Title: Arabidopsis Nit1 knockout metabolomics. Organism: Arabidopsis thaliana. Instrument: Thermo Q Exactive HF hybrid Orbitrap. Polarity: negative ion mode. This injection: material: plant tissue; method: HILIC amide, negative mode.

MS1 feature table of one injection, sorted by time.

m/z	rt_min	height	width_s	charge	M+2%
399.0462	9.71	3.2e5	2	-	-
301.0203	9.71	2.8e5	5	1	-
327.0101	9.71	2.7e5	4	-	-
335.1577	9.72	2.6e5	8	-	-
500.1021	9.73	4.3e5	2	1	-
355.0886	9.74	1.4e6	5	1	3
135.0288	9.74	8.8e5	8	-	-
667.1273	9.75	2.1e6	2	1	-
593.0900	9.75	1.6e6	2	1	5
83.2645	9.75	3.4e5	2	-	-
447.0043	9.76	1.4e6	2	-	-
114.9319	9.76	1.3e6	2	-	-
334.9752	9.76	6.0e5	2	-	-
372.9672	9.76	3.9e5	2	-	-
308.9960	9.76	2.7e5	2	-	-
89.0232	9.77	3.3e5	4	-	-
96.9684	9.78	1.5e6	7	-	-
269.0547	9.81	1.4e6	3	1	2
101.0232	9.81	1.2e6	9	-	-
89.0232	9.81	3.7e5	5	-	-
606.0756	9.82	9.0e5	2	1	4
261.0731	9.82	3.1e5	6	-	-
146.9650	9.85	2.8e6	5	-	-
209.0299	9.85	1.1e6	5	1	-
134.0165	9.85	7.6e5	2	-	-
289.1157	9.85	4.9e5	2	-	-
217.9916	9.85	3.7e5	5	-	-
181.9466	9.85	3.4e5	5	-	-
111.0076	9.85	3.4e5	3	1	-
302.1360	9.85	3.1e5	5	1	-
159.9644	9.85	2.8e5	2	-	-
181.9371	9.86	2.8e5	2	-	-
259.8395	9.88	4.0e5	3	-	-
96.6967	9.88	3.8e5	1	-	-
97.2218	9.88	3.5e5	3	-	-
95.8031	9.88	3.2e5	2	-	-
178.9119	9.88	3.2e5	3	-	-
198.9269	9.88	3.0e5	3	-	-
194.1811	9.88	2.6e5	3	-	-
176.9162	9.88	3.4e6	3	-	-
195.9264	9.88	3.2e6	3	-	-
97.9582	9.88	2.6e6	3	-	-
91.0025	9.88	1.9e6	9	-	-
79.9560	9.88	5.0e5	3	-	-
218.9049	9.88	4.1e5	5	-	-
198.9182	9.88	3.9e5	3	-	-
292.8953	9.88	2.7e5	2	-	-
314.8771	9.90	6.6e5	5	-	-
232.8831	9.90	4.6e5	5	-	-
330.8420	9.90	3.5e5	5	-	-
535.0378	9.90	2.8e5	2	-	-
336.8591	9.92	6.1e5	5	-	-
96.9680	9.92	1.0e6	5	-	-
96.9769	9.92	6.0e5	1	-	-
91.0024	9.93	2.0e6	6	-	-
101.0232	9.94	1.1e6	2	1	-
115.0025	9.94	7.4e5	3	1	-
147.0289	9.94	5.1e5	4	-	-
181.9371	9.94	3.4e5	3	-	-
318.9979	9.95	9.0e5	2	-	-
293.0187	9.95	4.7e5	2	-	-
209.0300	9.95	4.3e5	3	-	-
306.9980	9.95	4.1e5	2	-	-
135.0288	9.95	3.7e5	3	-	-
221.0300	9.95	3.6e5	3	-	-
149.0445	9.95	3.5e5	3	-	-
282.9533	9.95	2.7e5	2	-	-
565.0486	9.95	3.8e6	3	1	4
191.0192	9.95	3.1e6	3	1	1
195.0504	9.95	1.3e6	3	1	-
359.0407	9.95	3.0e5	2	-	-
275.0412	9.96	3.0e5	2	-	-
96.9684	9.98	8.2e5	8	-	-
259.0226	9.98	4.7e5	3	1	-
254.0155	9.98	4.3e5	22	1	-
418.0434	9.98	3.5e5	3	1	-
114.9876	9.99	1.5e6	2	1	14
130.9826	9.99	8.1e5	4	1	13
100.9324	9.99	3.0e5	4	-	-
289.9493	9.99	2.0e6	3	1	28
175.9680	9.99	1.7e6	3	1	14
272.9592	9.99	1.4e6	3	1	27
306.9395	10.00	3.2e6	4	1	27
302.1360	10.00	2.1e6	3	1	2
324.1054	10.00	3.9e5	3	1	12
284.1254	10.00	2.7e5	3	1	-
148.9682	10.00	2.6e5	3	1	16
101.0232	10.01	1.2e6	5	-	-
182.9294	10.01	7.3e5	5	1	45
240.9021	10.05	5.7e5	5	-	-
213.8828	10.05	3.7e5	5	-	-
243.8993	10.07	1.4e6	5	-	-
189.8575	10.07	4.3e5	5	-	-
165.0397	10.10	1.9e6	13	-	-
195.0505	10.10	1.0e6	9	1	-
611.1459	10.10	7.7e5	3	1	12
275.0413	10.10	2.9e5	8	1	-
101.0232	10.12	1.0e6	3	-	-
101.0232	10.15	1.0e6	3	-	-
115.0025	10.16	2.6e5	5	-	-
133.0132	10.19	3.6e6	13	1	1
191.0192	10.20	1.1e6	13	-	-
101.0232	10.20	1.1e6	3	-	-
115.0025	10.20	3.1e5	7	-	-
175.0241	10.20	2.8e5	13	1	-
243.8993	10.25	1.4e6	13	-	-
245.8948	10.25	5.3e5	13	-	-
101.0232	10.25	1.1e6	2	-	-
101.0232	10.28	1.0e6	3	-	-
191.9457	10.37	1.1e6	43	-	-
208.9361	10.38	1.3e6	26	-	-
304.9143	10.38	7.0e5	15	1	-
321.9044	10.38	5.3e5	20	1	-
91.0025	10.38	1.8e6	40	-	-
133.0132	10.42	3.7e5	3	-	-
146.9607	10.42	3.1e5	4	-	-
101.0232	10.43	1.1e6	9	-	-
338.8946	10.43	3.8e5	20	1	-
160.8412	10.45	3.9e5	32	-	-
162.8382	10.45	3.5e5	33	-	-
146.9605	10.46	2.6e5	4	-	-
213.8828	10.49	5.1e5	32	-	-
133.0132	10.49	4.1e5	4	-	-
172.8294	10.49	3.5e5	32	-	-
101.0232	10.49	1.2e6	4	-	-
170.8325	10.49	6.3e5	29	-	-
168.8355	10.49	4.2e5	30	-	-
133.0132	10.54	4.2e5	3	-	-
101.0232	10.66	1.1e6	6	-	-
187.8604	10.67	3.1e6	155	-	-
197.8517	10.67	1.9e6	54	-	-
195.8547	10.67	1.5e6	57	-	-
240.9020	10.67	1.1e6	34	-	-
199.8494	10.67	1.0e6	53	1	39
215.8804	10.67	2.9e5	146	-	-
189.8575	10.67	1.9e6	161	-	-
161.0447	10.67	3.4e5	166	-	-
141.8671	10.67	3.3e5	51	-	-
191.8546	10.68	3.1e5	148	-	-
133.0132	10.76	5.5e5	15	-	-
101.0232	10.78	1.1e6	5	-	-
101.0232	10.85	1.0e6	4	-	-
146.9377	10.87	2.8e5	28	-	-
101.0232	10.94	1.1e6	4	-	-
222.8740	10.94	6.0e5	86	-	-
224.9086	10.94	5.6e5	125	-	-
133.0132	10.98	8.8e5	15	1	-
191.0192	11.00	2.2e6	132	1	-
101.0232	11.00	1.1e6	8	-	-
146.9377	11.05	3.3e5	11	-	-
224.8710	11.06	5.4e5	83	-	-
133.0132	11.07	6.6e5	7	-	-
112.9845	11.12	5.9e5	66	-	-
146.9377	11.14	3.5e5	6	-	-
101.0232	11.15	1.1e6	2	-	-
132.8668	11.17	2.8e5	16	-	-
122.8929	11.18	2.8e5	22	-	-
141.8671	11.20	2.7e5	17	-	-
112.9846	11.22	5.3e5	3	-	-
101.0232	11.23	1.1e6	7	-	-
226.8694	11.23	2.6e5	84	-	-
133.0132	11.25	6.2e5	7	-	-
146.9377	11.29	3.6e5	5	-	-
96.9684	11.31	4.4e5	2	-	-
112.9846	11.34	5.7e5	2	-	-
112.9845	11.36	6.3e5	44	-	-
133.0132	11.36	6.2e5	23	-	-
101.0232	11.38	1.1e6	10	-	-
96.9684	11.44	4.5e5	9	-	-
190.9279	11.53	5.2e5	96	-	-
146.9377	11.55	4.4e5	31	-	-
101.0232	11.57	1.0e6	4	-	-
170.8833	11.57	4.8e5	130	-	-
180.9728	11.66	1.1e6	35	-	-
178.9771	11.66	7.5e5	32	-	-
96.9684	11.66	4.1e5	4	-	-
213.9163	11.66	2.7e5	91	-	-
152.9776	11.66	2.6e5	32	-	-
239.9036	11.66	1.3e6	91	1	10
103.9188	11.68	2.9e5	12	-	-
133.0132	11.70	5.6e5	5	-	-
101.0232	11.70	9.8e5	4	-	-
96.9684	11.70	3.9e5	3	-	-
122.8929	11.70	3.3e5	16	-	-
206.9724	11.71	4.9e5	38	-	-
154.9733	11.72	3.2e5	37	-	-
242.8995	11.74	3.9e5	82	-	-
101.0232	11.76	9.3e5	2	-	-
96.9684	11.78	3.6e5	7	-	-
168.8863	11.79	1.5e6	126	-	-
212.8843	11.79	6.8e5	125	-	-
132.8668	11.80	3.0e5	15	-	-
103.9188	11.80	2.9e5	8	-	-
101.0232	11.81	9.2e5	7	-	-
122.8932	11.81	2.9e5	3	-	-
132.8668	11.83	2.9e5	4	-	-
195.9055	11.89	2.5e6	92	-	-
216.8767	11.90	3.4e6	128	-	-
96.9684	11.90	3.5e5	6	-	-
186.8971	11.90	3.1e5	126	-	-
146.9377	11.92	3.3e5	15	-	-
101.0232	11.96	1.0e6	7	-	-
133.0132	11.97	6.8e5	17	-	-
96.9684	11.97	3.3e5	10	-	-
103.9188	12.00	3.1e5	5	-	-
133.0132	12.01	6.6e5	3	-	-
133.0132	12.06	6.6e5	3	-	-
141.8671	12.07	2.8e5	99	-	-
133.0132	12.12	6.7e5	2	-	-
146.9377	12.13	2.7e5	30	-	-
101.0232	12.16	8.8e5	3	-	-
112.9845	12.17	5.9e5	47	-	-
96.9684	12.19	2.9e5	5	-	-
132.8668	12.22	3.1e5	4	-	-
133.0132	12.31	7.3e5	8	1	-
101.0232	12.32	9.3e5	5	-	-
91.0024	12.36	2.0e6	121	-	-
133.0132	12.41	7.0e5	3	-	-
133.0132	12.46	7.8e5	5	-	-
101.0232	12.59	9.1e5	5	-	-
132.8668	12.62	2.6e5	6	-	-
132.8668	12.69	2.7e5	8	-	-
162.9390	12.78	2.8e5	36	-	-
162.9390	12.80	3.0e5	2	-	-
112.9845	12.85	5.0e5	2	-	-
101.0232	12.92	8.5e5	7	-	-
162.9390	12.92	3.5e5	8	-	-
162.9390	12.98	3.5e5	5	-	-
112.9846	12.99	5.0e5	2	-	-
101.0232	13.04	7.1e5	3	-	-
162.9390	13.09	3.6e5	5	-	-
91.0024	13.10	2.0e6	68	-	-
231.9434	13.10	1.5e6	111	-	-
101.0232	13.10	8.1e5	8	-	-
162.9390	13.13	3.7e5	2	-	-
316.9213	13.15	8.0e5	102	-	-
245.8948	13.15	6.1e5	179	-	-
162.9390	13.15	3.6e5	3	-	-
101.0232	13.23	6.8e5	2	-	-
133.0133	13.24	6.6e5	3	-	-
101.0232	13.26	7.1e5	5	-	-
162.9390	13.28	4.0e5	7	-	-
112.9846	13.30	4.8e5	2	-	-
162.9390	13.32	4.1e5	2	-	-
162.9390	13.36	4.3e5	2	-	-
209.9487	13.40	2.1e6	78	1	13
243.8990	13.40	1.6e6	183	-	-
101.0232	13.40	6.9e5	4	-	-
101.0232	13.46	7.2e5	8	-	-
401.8991	13.50	5.2e5	83	-	-
101.0232	13.59	6.7e5	4	-	-
101.0232	13.65	6.6e5	2	-	-
417.8732	13.65	2.8e5	83	-	-
101.0232	13.74	6.9e5	2	-	-
162.9390	13.75	5.6e5	23	-	-
101.0232	13.83	6.4e5	3	-	-
112.9846	13.83	4.2e5	3	1	-
128.0342	13.95	2.0e6	205	-	-
101.0232	13.95	6.6e5	9	-	-
119.9458	13.95	2.7e5	3	-	-
91.0024	13.99	1.9e6	22	-	-
101.0232	14.04	5.6e5	2	-	-
101.0232	14.07	5.9e5	1	-	-
101.0232	14.09	5.9e5	3	-	-
112.9846	14.09	3.8e5	2	-	-
100.9324	14.13	3.8e5	14	-	-
128.0342	14.13	1.8e6	5	-	-
101.0232	14.13	5.6e5	2	-	-
101.0232	14.15	5.4e5	1	-	-
101.0232	14.19	5.7e5	5	-	-
162.9390	14.19	7.0e5	24	-	-
91.0024	14.24	1.9e6	9	-	-
162.9390	14.24	7.1e5	4	-	-
101.0232	14.25	5.8e5	2	-	-
116.9274	14.27	2.6e5	4	-	-
119.9459	14.28	3.9e5	20	-	-
101.0232	14.31	5.4e5	9	-	-
119.9459	14.31	4.0e5	2	-	-
162.9391	14.35	7.3e5	8	-	-
112.9845	14.35	4.5e5	17	-	-
134.8936	14.40	3.2e5	18	-	-
115.9196	14.42	2.8e5	2	-	-
116.9275	14.44	3.3e5	2	-	-
162.9390	14.45	6.7e5	4	-	-
101.0232	14.45	5.0e5	5	-	-
91.0024	14.48	1.9e6	4	-	-
128.0342	14.49	2.0e6	23	-	-
115.9196	14.53	3.7e5	2	-	-
144.9225	14.53	3.4e5	8	-	-
91.0024	14.54	1.8e6	5	-	-
115.9196	14.55	3.9e5	1	-	-
144.9225	14.55	3.6e5	1	-	-
128.0342	14.57	2.0e6	2	-	-
115.9196	14.57	4.1e5	2	-	-
134.8936	14.57	3.4e5	2	-	-
162.9390	14.58	6.1e5	6	-	-
101.0232	14.58	4.7e5	4	-	-
116.9274	14.59	3.8e5	9	-	-
112.9846	14.59	3.9e5	2	-	-
115.9196	14.60	4.2e5	1	-	-
134.8936	14.61	3.1e5	3	-	-
144.9225	14.63	3.7e5	5	-	-
91.0024	14.64	1.9e6	13	-	-
101.0232	14.64	4.8e5	2	-	-
115.9196	14.65	4.6e5	5	-	-
162.9390	14.68	5.9e5	4	-	-
101.0232	14.69	4.4e5	4	-	-
101.0232	14.73	4.6e5	2	-	-
144.9225	14.74	4.4e5	10	-	-
134.8936	14.74	3.4e5	7	-	-
128.0342	14.77	2.1e6	18	-	-
119.9459	14.77	9.2e5	30	-	-
162.9390	14.77	5.9e5	11	-	-
116.9274	14.77	3.8e5	6	-	-
121.9429	14.77	3.0e5	14	-	-
134.8936	14.80	2.6e5	2	-	-
91.0024	14.82	1.8e6	3	-	-
115.9196	14.83	4.9e5	9	-	-
116.9274	14.84	3.6e5	6	-	-
115.9196	14.85	4.7e5	2	-	-
121.9429	14.85	3.0e5	5	-	-
101.0232	14.86	4.1e5	3	-	-
162.9390	14.90	5.0e5	2	-	-
91.0024	14.92	1.8e6	6	-	-
134.8938	14.96	2.7e5	2	-	-
101.0232	14.97	4.4e5	3	-	-
